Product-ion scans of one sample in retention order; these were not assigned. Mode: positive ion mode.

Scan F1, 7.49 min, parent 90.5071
No.,m/z,RelativeIntensity
1,77.8820,29
2,79.0010,90
3,84.9461,29
4,87.0008,71
5,88.0054,100
6,89.0040,55

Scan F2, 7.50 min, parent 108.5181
No.,m/z,RelativeIntensity
1,77.9999,6
2,78.9992,9
3,79.0573,9
4,86.0059,18
5,87.0043,100
6,88.0041,11
7,89.0046,14
8,89.9078,8
9,95.0112,17
10,96.0104,78
11,97.0103,50
12,98.0106,32
13,99.8748,6
14,105.0010,8
15,106.0150,68

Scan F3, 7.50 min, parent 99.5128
No.,m/z,RelativeIntensity
1,82.9966,5
2,87.0032,14
3,88.0045,38
4,89.0022,9
5,97.0100,100
6,98.0080,20

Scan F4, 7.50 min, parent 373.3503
No.,m/z,RelativeIntensity
1,75.0270,13
2,79.0219,11
3,87.0260,9
4,95.0160,37
5,97.0476,8
6,113.0789,6
7,143.0964,6
8,147.0719,6
9,221.1532,9
10,295.2921,8
11,313.2931,26
12,314.2986,9
13,331.2717,12
14,331.3057,100
15,332.3082,21
16,333.3011,7
17,349.3153,21
18,355.0695,8

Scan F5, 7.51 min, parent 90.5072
No.,m/z,RelativeIntensity
1,87.0049,52
2,88.0059,100
3,88.9960,26

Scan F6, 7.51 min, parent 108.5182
No.,m/z,RelativeIntensity
1,74.9988,11
2,77.9983,9
3,82.9954,6
4,87.0042,100
5,88.0048,47
6,90.9011,8
7,91.9456,6
8,93.9954,8
9,95.0115,10
10,96.0098,78
11,97.0092,54
12,97.0508,13
13,98.0105,42
14,105.0139,8
15,106.0137,19
16,107.0175,19

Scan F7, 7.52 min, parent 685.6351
No.,m/z,RelativeIntensity
1,118.9979,15
2,121.0138,9
3,137.0096,34
4,138.0080,14
5,153.0049,22
6,171.0143,16
7,172.0161,18
8,226.0427,9
9,331.3059,20
10,349.3220,12
11,353.2882,100
12,354.2881,29
13,367.2733,11
14,391.2979,11
15,524.4200,9
16,643.5888,65
17,644.5962,45
18,685.6391,33

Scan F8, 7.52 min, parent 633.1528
No.,m/z,RelativeIntensity
1,111.1187,22
2,135.0771,22
3,161.0807,20
4,225.0469,28
5,227.0449,19
6,277.2234,18
7,301.0648,19
8,313.1673,18
9,355.0753,37
10,359.0683,22
11,371.0983,19
12,372.1018,26
13,373.0989,27
14,396.7630,21
15,420.2223,18
16,630.2314,20
17,631.3633,17
18,633.1547,100

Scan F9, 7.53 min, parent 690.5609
No.,m/z,RelativeIntensity
1,171.0144,42
2,172.0137,27
3,173.0102,40
4,181.0504,34
5,331.3004,33
6,332.3125,30
7,357.0658,37
8,377.2730,59
9,378.2772,36
10,465.2253,26
11,522.9141,41
12,523.4191,66
13,523.9178,27
14,524.4130,100
15,524.9041,29
16,525.4299,61
17,525.9059,27
18,645.5990,27

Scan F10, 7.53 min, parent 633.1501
No.,m/z,RelativeIntensity
1,147.0813,9
2,173.0185,10
3,181.0881,10
4,191.9482,9
5,197.0780,12
6,198.1911,10
7,209.0741,9
8,225.0312,11
9,227.0430,12
10,249.7823,9
11,265.0773,11
12,285.0174,12
13,295.8729,10
14,305.2526,34
15,356.0723,12
16,357.0672,12
17,631.1912,9
18,633.1484,100

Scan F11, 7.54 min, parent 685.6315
No.,m/z,RelativeIntensity
1,121.0141,17
2,137.0093,19
3,153.0058,11
4,171.0155,22
5,172.0156,9
6,285.0179,8
7,331.3081,10
8,353.2856,100
9,354.2902,21
10,391.3079,15
11,522.9137,9
12,523.4023,8
13,524.4058,15
14,525.9174,8
15,643.5870,54
16,644.5877,35
17,645.5909,9
18,685.6305,11

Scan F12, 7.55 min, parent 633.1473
No.,m/z,RelativeIntensity
1,80.9497,18
2,85.0654,16
3,111.0094,17
4,191.0477,19
5,209.0814,22
6,225.0609,29
7,246.0725,15
8,251.9888,18
9,253.1419,19
10,253.8426,15
11,270.9789,14
12,285.0113,18
13,356.0680,19
14,357.0701,30
15,373.1074,18
16,431.0765,19
17,438.8712,15
18,633.1451,100

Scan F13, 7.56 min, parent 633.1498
No.,m/z,RelativeIntensity
1,81.0306,19
2,101.0589,12
3,139.0328,11
4,153.0068,13
5,167.9491,14
6,179.0686,12
7,185.9458,11
8,207.0342,13
9,239.8931,15
10,279.1281,12
11,285.1786,15
12,304.0153,14
13,305.2387,11
14,307.2629,19
15,373.1004,14
16,618.3604,10
17,631.1667,11
18,633.1485,100

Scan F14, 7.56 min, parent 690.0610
No.,m/z,RelativeIntensity
1,77.0054,35
2,95.0194,30
3,138.0105,30
4,165.0952,28
5,171.0140,63
6,212.9062,26
7,225.0447,38
8,267.0026,39
9,331.3070,100
10,378.2697,35
11,523.4116,58
12,524.4119,76
13,524.9199,28
14,525.4127,69
15,525.9130,34
16,533.9248,47
17,644.5997,46
18,645.5917,34

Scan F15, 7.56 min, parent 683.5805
No.,m/z,RelativeIntensity
1,121.0163,48
2,137.0079,44
3,139.0085,17
4,155.0222,40
5,165.0899,13
6,171.0177,43
7,190.9276,15
8,239.1665,17
9,324.9869,13
10,353.2866,100
11,354.2870,58
12,356.0721,16
13,379.1944,14
14,391.3132,14
15,515.4215,18
16,522.9210,14
17,643.5802,50
18,644.5922,18

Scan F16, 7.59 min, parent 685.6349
No.,m/z,RelativeIntensity
1,121.0140,52
2,137.0078,20
3,139.0066,10
4,153.0044,52
5,155.0186,14
6,156.9993,10
7,171.0148,43
8,173.0106,23
9,194.9944,10
10,223.0708,11
11,353.2849,100
12,354.2874,29
13,391.3112,13
14,523.4088,11
15,524.4044,23
16,643.5877,44
17,644.5920,28
18,685.6321,21

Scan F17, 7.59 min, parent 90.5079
No.,m/z,RelativeIntensity
1,77.9968,18
2,79.0227,15
3,79.9965,16
4,84.9924,6
5,88.0050,100
6,88.0253,20

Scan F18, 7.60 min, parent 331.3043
No.,m/z,RelativeIntensity
1,75.0265,18
2,77.0048,49
3,79.0219,19
4,93.0362,13
5,95.0169,33
6,107.0530,11
7,111.0649,13
8,117.0746,50
9,127.0926,18
10,131.0918,23
11,145.1053,11
12,147.0784,10
13,149.1029,20
14,295.2857,28
15,313.2951,59
16,314.2924,21
17,329.2867,15
18,331.3055,100

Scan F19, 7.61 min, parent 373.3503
No.,m/z,RelativeIntensity
1,75.0270,15
2,77.0053,12
3,85.0457,5
4,95.0168,12
5,96.0151,5
6,99.0616,6
7,117.0759,5
8,119.0529,13
9,121.0680,5
10,131.0916,13
11,147.0833,7
12,313.2994,21
13,314.2971,6
14,331.3040,100
15,332.3045,24
16,333.3125,6
17,349.3184,22
18,355.0712,6

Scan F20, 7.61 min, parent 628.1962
No.,m/z,RelativeIntensity
1,121.0137,26
2,171.0169,23
3,207.0349,21
4,216.8566,24
5,223.0650,34
6,225.0449,73
7,226.0454,25
8,250.9735,22
9,266.9990,43
10,285.0137,40
11,297.0940,25
12,299.0628,42
13,307.9466,22
14,355.0740,90
15,356.0739,39
16,371.0989,100
17,372.1062,32
18,391.3145,33

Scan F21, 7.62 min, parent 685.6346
No.,m/z,RelativeIntensity
1,113.0813,9
2,121.0157,11
3,137.0076,42
4,153.0083,12
5,155.0195,15
6,171.0145,38
7,331.2999,29
8,353.2856,100
9,355.0707,11
10,391.3082,24
11,429.0894,10
12,523.9146,14
13,524.4136,19
14,524.9078,14
15,643.5860,44
16,644.5870,27
17,645.5794,12
18,685.6407,16

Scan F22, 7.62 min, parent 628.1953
No.,m/z,RelativeIntensity
1,91.0560,29
2,155.0194,39
3,223.0643,64
4,224.0645,26
5,225.0464,88
6,226.0370,25
7,267.0003,27
8,285.0144,82
9,299.0611,86
10,300.0673,27
11,355.0762,100
12,356.0699,32
13,357.0717,26
14,359.0316,44
15,371.1085,67
16,372.1043,44
17,373.0837,27
18,391.3044,32

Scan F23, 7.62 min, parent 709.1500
No.,m/z,RelativeIntensity
1,100.0680,10
2,131.0056,11
3,192.9868,9
4,223.1027,11
5,331.3079,21
6,332.3058,9
7,377.7766,11
8,378.7809,12
9,388.2325,10
10,524.4116,29
11,524.9066,34
12,525.4160,26
13,525.9166,18
14,533.4126,12
15,534.4240,13
16,579.9843,11
17,707.1615,11
18,709.1535,100

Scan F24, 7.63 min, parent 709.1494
No.,m/z,RelativeIntensity
1,77.0051,13
2,145.0031,10
3,268.0077,10
4,299.0665,14
5,331.3046,31
6,332.3111,19
7,377.7781,10
8,523.9286,10
9,524.4127,37
10,524.9151,60
11,525.4133,21
12,525.9134,22
13,526.4196,17
14,534.4237,16
15,537.4828,11
16,707.1721,29
17,707.3835,9
18,709.1453,100

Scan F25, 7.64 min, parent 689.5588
No.,m/z,RelativeIntensity
1,121.0140,79
2,137.0094,100
3,149.0459,29
4,153.0036,56
5,171.0127,82
6,181.0824,34
7,299.0675,34
8,331.3058,59
9,355.0763,37
10,356.0773,46
11,371.1028,35
12,377.7755,32
13,524.4104,50
14,525.4149,32
15,525.9166,58
16,535.9119,33
17,644.5942,83
18,645.5917,31

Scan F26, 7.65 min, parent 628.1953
No.,m/z,RelativeIntensity
1,137.0116,28
2,171.0132,37
3,223.0674,59
4,225.0421,100
5,226.0412,23
6,248.9898,28
7,267.0033,39
8,281.0541,24
9,283.0343,27
10,285.0125,42
11,300.0589,19
12,301.0707,25
13,355.0719,52
14,370.8145,24
15,371.1015,56
16,372.1059,39
17,391.3019,19
18,429.0880,20

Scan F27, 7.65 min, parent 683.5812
No.,m/z,RelativeIntensity
1,118.9982,8
2,121.0140,25
3,137.0087,25
4,153.0059,9
5,155.0231,9
6,171.0162,32
7,202.8644,5
8,285.0156,6
9,353.2871,100
10,354.2910,25
11,355.0702,6
12,355.2989,7
13,371.0987,5
14,408.2982,6
15,429.0989,7
16,523.4111,9
17,643.5856,56
18,644.5969,34

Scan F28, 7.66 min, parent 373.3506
No.,m/z,RelativeIntensity
1,77.0052,18
2,89.0416,6
3,95.0161,23
4,103.0561,7
5,113.0808,6
6,117.0722,9
7,129.0737,6
8,131.0872,10
9,268.9879,6
10,303.0244,6
11,313.2901,21
12,314.2953,11
13,331.3044,100
14,332.3050,24
15,349.3170,28
16,350.3175,10
17,355.0677,10
18,357.0619,10

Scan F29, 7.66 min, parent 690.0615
No.,m/z,RelativeIntensity
1,154.0016,40
2,155.0193,46
3,171.0138,32
4,225.0467,39
5,331.3012,89
6,356.0681,30
7,371.1040,33
8,377.2791,41
9,377.7744,48
10,522.9147,32
11,523.4173,49
12,523.9131,55
13,524.4100,67
14,524.9124,68
15,525.4111,68
16,525.9094,47
17,527.4266,33
18,644.5875,100

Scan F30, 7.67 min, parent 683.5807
No.,m/z,RelativeIntensity
1,75.0272,9
2,121.0133,36
3,137.0093,62
4,153.0048,39
5,155.0206,18
6,156.0220,16
7,167.0533,12
8,171.0150,39
9,207.0320,10
10,225.0434,10
11,299.0633,10
12,353.2881,100
13,354.2890,29
14,391.3029,15
15,522.9208,9
16,597.9657,11
17,643.5917,82
18,644.6067,27

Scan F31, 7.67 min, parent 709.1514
No.,m/z,RelativeIntensity
1,75.0269,35
2,77.0063,21
3,192.9978,22
4,225.0453,19
5,252.9836,23
6,270.9975,21
7,285.0098,19
8,331.3081,97
9,494.2713,26
10,524.4138,76
11,524.9120,39
12,525.4171,84
13,525.8920,20
14,526.4078,24
15,533.4125,22
16,579.9843,34
17,707.1819,73
18,709.1505,100

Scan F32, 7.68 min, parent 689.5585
No.,m/z,RelativeIntensity
1,121.0148,71
2,137.0094,73
3,138.0093,27
4,153.0033,51
5,171.0131,59
6,172.0181,32
7,331.3044,100
8,355.0693,30
9,378.2695,24
10,429.0965,26
11,523.4155,35
12,524.4113,67
13,524.9118,51
14,525.4184,96
15,525.9055,22
16,644.5970,58
17,645.5980,54
18,686.6429,22

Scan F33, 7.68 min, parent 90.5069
No.,m/z,RelativeIntensity
1,79.0005,33
2,87.0052,80
3,88.0072,58
4,89.0032,100

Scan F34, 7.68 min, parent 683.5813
No.,m/z,RelativeIntensity
1,118.9999,6
2,121.0144,10
3,137.0083,16
4,153.0059,6
5,154.9999,9
6,155.0202,7
7,171.0155,15
8,223.0691,12
9,353.2853,100
10,354.2842,14
11,355.0693,7
12,359.2635,6
13,371.1081,6
14,391.3110,6
15,522.9077,6
16,643.5856,33
17,644.5914,20
18,645.5890,6

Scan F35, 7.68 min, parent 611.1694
No.,m/z,RelativeIntensity
1,123.0423,17
2,167.0584,31
3,191.0031,23
4,193.0837,16
5,223.0657,54
6,225.0422,54
7,226.0460,16
8,267.0027,23
9,285.0131,52
10,289.8587,15
11,290.7918,16
12,299.0576,34
13,355.0727,100
14,356.0707,21
15,357.0749,34
16,371.1038,36
17,609.2985,28
18,609.3576,95

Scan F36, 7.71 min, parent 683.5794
No.,m/z,RelativeIntensity
1,121.0146,49
2,137.0106,48
3,153.0024,19
4,153.9974,11
5,171.0152,48
6,208.0241,10
7,225.0470,14
8,265.0218,10
9,339.0465,10
10,353.2862,100
11,354.2898,17
12,355.0694,18
13,359.0305,17
14,429.0861,10
15,445.1230,12
16,523.4041,10
17,643.5840,33
18,644.5880,18

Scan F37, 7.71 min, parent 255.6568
No.,m/z,RelativeIntensity
1,77.0056,52
2,83.0860,75
3,95.0160,69
4,95.0832,25
5,100.0710,32
6,109.0997,25
7,121.1033,51
8,122.8307,27
9,139.9864,41
10,141.9839,35
11,162.9748,24
12,173.9783,38
13,190.8765,32
14,221.1010,24
15,221.1554,52
16,231.9040,28
17,233.9030,100
18,251.9098,36

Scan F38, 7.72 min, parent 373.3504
No.,m/z,RelativeIntensity
1,75.0260,8
2,77.0051,21
3,95.0172,21
4,96.0175,7
5,99.0623,8
6,117.0741,6
7,119.0526,5
8,147.0864,7
9,285.0173,8
10,313.2934,21
11,314.2996,7
12,331.3056,100
13,332.3093,30
14,349.3222,16
15,350.3165,7
16,355.0820,12
17,356.0713,6
18,357.0669,5

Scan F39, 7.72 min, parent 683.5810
No.,m/z,RelativeIntensity
1,121.0115,28
2,137.0084,13
3,153.0031,29
4,154.0035,14
5,155.0208,20
6,171.0163,48
7,353.2885,100
8,354.2799,11
9,355.0738,18
10,355.2889,8
11,368.2838,17
12,371.1036,10
13,429.0907,8
14,433.3694,10
15,473.2311,8
16,522.9154,9
17,643.5878,60
18,644.5894,18

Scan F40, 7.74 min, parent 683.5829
No.,m/z,RelativeIntensity
1,118.9970,9
2,121.0151,23
3,137.0075,39
4,153.0038,29
5,155.0200,15
6,171.0148,60
7,243.9636,9
8,299.0576,9
9,353.2858,100
10,354.2914,43
11,355.0764,12
12,355.2785,10
13,391.3041,9
14,643.5894,58
15,644.5849,25
16,645.5775,13
17,645.6030,10
18,681.3428,11

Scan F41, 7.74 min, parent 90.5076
No.,m/z,RelativeIntensity
1,83.9373,11
2,83.9910,12
3,84.9951,12
4,87.0044,28
5,88.0054,100
6,89.0006,31

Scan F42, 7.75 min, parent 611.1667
No.,m/z,RelativeIntensity
1,167.0606,16
2,181.0858,14
3,207.0340,19
4,223.0660,41
5,225.0420,39
6,285.0103,22
7,286.0108,20
8,299.0633,29
9,300.0705,15
10,324.9881,16
11,355.0706,100
12,356.0748,33
13,357.0686,23
14,371.1045,70
15,372.1015,20
16,373.0919,21
17,429.0902,26
18,609.3657,65

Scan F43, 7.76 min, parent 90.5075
No.,m/z,RelativeIntensity
1,79.0003,11
2,84.9432,13
3,87.0036,37
4,88.0047,100
5,88.0222,15
6,89.0009,18

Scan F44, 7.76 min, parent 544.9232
No.,m/z,RelativeIntensity
1,131.0030,12
2,142.9829,13
3,149.0115,15
4,153.0210,11
5,157.0142,13
6,177.1185,11
7,232.1324,11
8,235.0985,13
9,267.0020,11
10,281.0249,21
11,299.1428,15
12,331.3064,100
13,332.3134,16
14,333.3156,11
15,377.2721,23
16,377.7718,16
17,378.2831,17
18,523.4114,32

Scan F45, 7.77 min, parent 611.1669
No.,m/z,RelativeIntensity
1,167.0566,17
2,209.0069,17
3,224.0637,22
4,225.0519,36
5,267.0055,26
6,269.9872,17
7,285.0065,39
8,286.0121,17
9,287.0077,31
10,299.0631,38
11,301.0634,17
12,355.0695,100
13,356.0660,50
14,359.0323,17
15,371.1058,65
16,429.0967,24
17,431.0790,17
18,609.3510,53

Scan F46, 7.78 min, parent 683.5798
No.,m/z,RelativeIntensity
1,121.0154,11
2,137.0100,15
3,153.0040,13
4,155.0195,16
5,167.0626,6
6,171.0164,31
7,210.9168,5
8,239.0946,5
9,285.0123,5
10,353.2857,100
11,354.2894,31
12,355.0641,10
13,359.0315,8
14,429.1018,11
15,639.3580,5
16,643.5887,27
17,644.5911,16
18,645.5887,7

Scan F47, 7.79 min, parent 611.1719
No.,m/z,RelativeIntensity
1,149.0314,20
2,194.9997,21
3,207.0356,21
4,209.0136,19
5,223.0655,98
6,225.0444,89
7,267.0015,63
8,268.9793,31
9,285.0099,61
10,286.0056,20
11,289.8754,18
12,299.0642,43
13,355.0723,97
14,356.0697,59
15,371.1036,100
16,372.1073,50
17,429.1039,27
18,609.3597,69

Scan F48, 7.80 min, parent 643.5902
No.,m/z,RelativeIntensity
1,121.0174,10
2,137.0100,28
3,153.0038,23
4,155.0197,8
5,171.0152,31
6,172.0157,14
7,181.0873,4
8,183.2067,4
9,196.0367,4
10,251.0935,5
11,349.1704,5
12,391.3080,54
13,392.3146,8
14,393.2445,4
15,393.3008,6
16,407.3004,6
17,532.6852,5
18,643.5914,100

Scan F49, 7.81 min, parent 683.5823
No.,m/z,RelativeIntensity
1,121.0134,12
2,137.0099,24
3,139.0148,6
4,153.0044,8
5,155.0209,6
6,162.9841,6
7,171.0132,37
8,267.0015,5
9,353.2856,100
10,354.2892,23
11,355.0679,7
12,359.0265,7
13,391.3109,12
14,522.9086,8
15,523.4136,9
16,643.5886,48
17,644.5952,33
18,645.5862,6

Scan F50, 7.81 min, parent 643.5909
No.,m/z,RelativeIntensity
1,121.0128,53
2,122.9933,17
3,123.0434,19
4,137.0078,77
5,138.0123,20
6,151.0071,17
7,155.0179,37
8,171.0168,74
9,207.0626,16
10,239.1189,21
11,277.1964,17
12,331.3036,16
13,391.3113,65
14,392.3028,60
15,393.3009,25
16,450.3997,17
17,475.1837,21
18,643.5914,100

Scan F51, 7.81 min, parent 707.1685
No.,m/z,RelativeIntensity
1,137.0096,36
2,139.0060,27
3,180.9777,44
4,208.9190,24
5,209.0113,25
6,267.0055,24
7,301.0627,31
8,331.3050,48
9,378.2779,27
10,493.2651,29
11,524.4124,100
12,524.9244,46
13,525.4140,37
14,525.9116,45
15,579.9774,34
16,643.5857,48
17,644.5969,26
18,707.1728,83

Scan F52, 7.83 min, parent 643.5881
No.,m/z,RelativeIntensity
1,95.0826,7
2,121.0147,24
3,137.0096,25
4,138.0113,8
5,153.0045,35
6,154.0055,7
7,155.0222,10
8,171.0141,29
9,172.0129,6
10,181.0885,6
11,390.2833,6
12,391.3040,40
13,393.3134,7
14,408.3121,6
15,421.2115,6
16,641.3389,6
17,641.4841,8
18,643.5897,100

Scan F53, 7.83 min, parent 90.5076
No.,m/z,RelativeIntensity
1,78.9985,58
2,87.2086,79
3,88.0036,100

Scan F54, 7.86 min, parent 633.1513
No.,m/z,RelativeIntensity
1,149.0607,3
2,167.0571,7
3,224.0625,4
4,225.0568,8
5,227.0401,5
6,236.9286,3
7,266.0140,5
8,287.0032,6
9,299.0594,4
10,305.2427,3
11,357.0762,9
12,360.8156,3
13,361.0158,3
14,371.1022,7
15,372.0974,7
16,373.1069,4
17,431.0807,4
18,633.1522,100

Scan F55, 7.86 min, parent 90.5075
No.,m/z,RelativeIntensity
1,76.5150,31
2,79.4975,36
3,87.0050,40
4,88.0021,100
5,88.5039,18
6,89.0015,43

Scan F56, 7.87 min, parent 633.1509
No.,m/z,RelativeIntensity
1,194.9760,4
2,195.8763,4
3,209.0329,4
4,223.0591,4
5,225.0433,13
6,245.0261,4
7,268.0010,4
8,285.0130,6
9,300.0640,4
10,301.0637,9
11,355.0708,10
12,356.0723,5
13,358.0766,5
14,371.1047,7
15,372.1066,5
16,373.0966,15
17,629.4062,4
18,633.1520,100

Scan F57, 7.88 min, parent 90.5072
No.,m/z,RelativeIntensity
1,87.0052,38
2,88.0045,100
3,88.1015,14
4,88.1343,7

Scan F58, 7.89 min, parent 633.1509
No.,m/z,RelativeIntensity
1,209.0112,6
2,223.0642,5
3,225.0458,11
4,226.0434,9
5,265.0221,8
6,267.9995,5
7,268.9952,7
8,270.9871,6
9,283.0531,7
10,285.0152,6
11,299.0594,8
12,355.0717,6
13,357.0714,10
14,359.0671,6
15,371.1069,5
16,372.0995,5
17,373.0936,14
18,633.1506,100

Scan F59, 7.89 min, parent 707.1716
No.,m/z,RelativeIntensity
1,143.0025,22
2,239.1288,17
3,267.0025,23
4,331.2998,36
5,332.3114,37
6,357.0714,30
7,377.2762,32
8,377.7741,18
9,432.0872,18
10,523.4080,24
11,524.4105,80
12,524.9144,77
13,525.4116,49
14,579.9741,21
15,643.6019,18
16,644.5919,17
17,645.5884,17
18,707.1709,100

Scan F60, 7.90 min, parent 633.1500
No.,m/z,RelativeIntensity
1,223.0666,6
2,225.0452,4
3,225.0663,4
4,226.0509,5
5,227.0325,4
6,266.9989,5
7,283.0546,3
8,285.0104,3
9,299.0825,3
10,301.0620,3
11,355.0743,5
12,357.0728,9
13,358.0713,8
14,371.1048,3
15,372.1019,3
16,373.1039,7
17,431.1038,3
18,633.1523,100

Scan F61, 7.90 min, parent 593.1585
No.,m/z,RelativeIntensity
1,91.0560,20
2,123.0412,17
3,149.0373,15
4,169.0540,22
5,183.0119,14
6,239.1002,16
7,267.0013,29
8,268.9814,25
9,283.0682,15
10,285.0050,30
11,287.0174,15
12,299.0698,30
13,303.0301,14
14,355.0719,100
15,356.0686,50
16,475.2562,16
17,579.1390,14
18,591.2944,19

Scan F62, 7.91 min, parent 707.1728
No.,m/z,RelativeIntensity
1,121.0141,25
2,155.0177,23
3,157.0126,16
4,171.0150,19
5,225.0498,19
6,252.9873,19
7,372.1157,23
8,377.2732,25
9,409.1542,16
10,430.0912,18
11,463.2154,17
12,523.4216,21
13,524.4098,74
14,524.9182,56
15,525.4041,16
16,525.8998,30
17,645.6043,16
18,707.1693,100

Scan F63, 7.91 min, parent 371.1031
No.,m/z,RelativeIntensity
1,75.0248,22
2,77.0050,32
3,91.0576,24
4,95.0153,30
5,99.0628,10
6,117.0732,16
7,131.0895,11
8,167.0554,12
9,268.9779,12
10,285.0084,35
11,286.0136,13
12,287.0179,8
13,313.2950,22
14,331.3068,100
15,332.3084,15
16,349.3094,9
17,355.0714,30
18,357.0777,10

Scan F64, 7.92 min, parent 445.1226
No.,m/z,RelativeIntensity
1,91.0582,33
2,127.1126,14
3,149.0435,61
4,162.9730,22
5,167.0534,53
6,168.0630,15
7,194.9654,14
8,195.1449,15
9,224.0657,17
10,225.0395,22
11,233.0845,17
12,250.9722,18
13,253.8627,14
14,323.1739,15
15,329.1512,14
16,359.0285,100
17,360.0279,32
18,429.0947,35

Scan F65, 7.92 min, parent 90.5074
No.,m/z,RelativeIntensity
1,84.9421,74
2,87.5035,100
3,88.0040,83

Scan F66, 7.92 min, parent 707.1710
No.,m/z,RelativeIntensity
1,155.0127,9
2,163.0109,7
3,223.0639,12
4,235.0988,10
5,250.9746,8
6,254.9847,10
7,266.9977,14
8,268.0018,11
9,331.3066,15
10,391.3092,8
11,524.4066,52
12,524.9136,31
13,525.4171,19
14,533.4149,10
15,643.5836,17
16,644.6176,10
17,704.3536,13
18,707.1740,100

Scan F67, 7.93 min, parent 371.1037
No.,m/z,RelativeIntensity
1,77.0058,24
2,91.0577,19
3,95.0163,27
4,119.0513,9
5,147.0771,6
6,183.0626,6
7,209.0104,8
8,266.9987,10
9,285.0087,26
10,286.0057,9
11,299.0675,6
12,303.0193,7
13,313.2933,21
14,331.3038,100
15,332.3092,22
16,349.3123,12
17,355.0722,57
18,356.0724,13

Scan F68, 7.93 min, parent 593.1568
No.,m/z,RelativeIntensity
1,123.0427,17
2,147.0612,11
3,165.0537,11
4,167.0594,24
5,189.0872,13
6,221.0872,11
7,239.0966,37
8,240.0896,13
9,285.0068,31
10,299.0585,33
11,300.0654,16
12,355.0736,100
13,356.0705,44
14,373.0778,26
15,419.0015,24
16,502.6990,12
17,578.4645,12
18,591.6069,14

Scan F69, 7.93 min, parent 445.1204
No.,m/z,RelativeIntensity
1,84.0808,18
2,91.0573,40
3,123.0443,21
4,147.0641,15
5,149.0446,28
6,167.0585,40
7,171.0152,19
8,197.0728,16
9,229.0180,17
10,285.0135,17
11,300.0663,20
12,344.9788,18
13,359.0284,100
14,361.0275,24
15,407.3102,18
16,429.0952,21
17,431.0992,22
18,443.2280,25

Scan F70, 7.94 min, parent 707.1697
No.,m/z,RelativeIntensity
1,121.0142,20
2,145.0153,25
3,153.0048,22
4,169.0529,19
5,225.0416,20
6,267.0026,22
7,281.0547,21
8,300.0627,22
9,331.3021,35
10,332.3155,30
11,366.7781,20
12,373.1100,21
13,524.4169,85
14,524.9156,60
15,525.4089,61
16,525.9102,23
17,579.9785,22
18,707.1700,100

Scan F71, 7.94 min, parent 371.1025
No.,m/z,RelativeIntensity
1,75.0267,11
2,77.0044,14
3,91.0577,24
4,95.0163,19
5,99.0630,12
6,119.0524,12
7,131.0911,11
8,240.9521,8
9,268.9832,21
10,285.0118,27
11,303.0217,13
12,313.2981,17
13,331.3018,100
14,332.3026,18
15,349.3155,24
16,355.0694,37
17,356.0715,16
18,357.0715,15

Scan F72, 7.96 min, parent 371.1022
No.,m/z,RelativeIntensity
1,77.0053,18
2,91.0578,26
3,95.0176,24
4,225.0416,11
5,267.0028,12
6,268.9771,19
7,269.9814,9
8,285.0117,47
9,286.0157,13
10,287.0061,15
11,299.0609,11
12,313.2957,25
13,331.3048,100
14,332.3017,10
15,349.3123,13
16,355.0721,78
17,356.0698,8
18,357.0741,19

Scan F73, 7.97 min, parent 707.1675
No.,m/z,RelativeIntensity
1,95.0191,21
2,171.0158,53
3,181.0815,28
4,184.0726,27
5,187.0004,21
6,225.0493,29
7,228.0488,23
8,257.9501,25
9,267.0060,29
10,331.3022,39
11,493.2706,24
12,524.4105,63
13,524.9108,57
14,525.9089,32
15,622.0382,31
16,644.5783,25
17,705.4830,41
18,707.1638,100

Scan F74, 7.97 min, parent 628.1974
No.,m/z,RelativeIntensity
1,207.0344,23
2,223.0652,63
3,224.0659,30
4,225.0461,37
5,266.9977,26
6,281.0512,16
7,285.0109,41
8,299.0642,35
9,300.0634,16
10,355.0724,92
11,356.0750,39
12,357.0709,24
13,359.0323,17
14,371.1032,100
15,372.1039,44
16,373.0963,28
17,429.0899,29
18,430.0930,14

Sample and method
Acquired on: maXis
Run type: blank
Study: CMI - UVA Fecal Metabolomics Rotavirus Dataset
